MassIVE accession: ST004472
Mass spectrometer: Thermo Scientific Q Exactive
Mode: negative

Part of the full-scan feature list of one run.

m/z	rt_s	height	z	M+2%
339.217	139	2.5e5	1	-
348.141	139	2.4e5	-	-
394.332	139	2.3e5	1	-
392.316	139	2.2e5	1	-
160.914	139	1.3e5	-	-
255.212	139	1.3e5	-	-
783.481	139	1.1e5	-	-
655.472	140	7.6e5	1	-
283.243	140	5.4e5	1	-
368.316	140	3.0e5	-	-
745.501	140	2.6e5	-	-
525.251	140	1.6e5	1	-
379.357	140	1.4e5	-	-
250.027	140	1.1e5	-	-
263.130	140	3.3e5	2	-
423.220	140	2.8e5	-	-
325.217	140	2.5e5	-	-
359.295	140	1.9e5	-	-
465.267	140	1.6e5	-	-
169.087	140	2.0e5	-	-
350.175	140	1.9e5	2	-
748.521	140	1.4e5	-	-
150.056	140	1.3e5	-	-
381.373	140	1.3e5	-	-
361.311	140	1.1e5	-	-
170.941	140	1.1e5	-	-
473.257	140	1.1e5	-	-
348.642	140	1.1e5	-	-
285.186	140	1.1e5	-	-
351.326	141	4.0e5	1	-
96.960	141	2.0e5	-	-
269.139	141	6.3e5	1	-
296.612	141	4.8e5	-	-
250.019	141	3.7e5	-	-
337.168	141	2.0e5	-	-
274.189	141	1.9e5	-	-
355.167	141	1.7e5	-	-
594.221	141	1.5e5	-	-
158.913	141	1.1e5	-	-
168.066	141	9.9e4	-	-
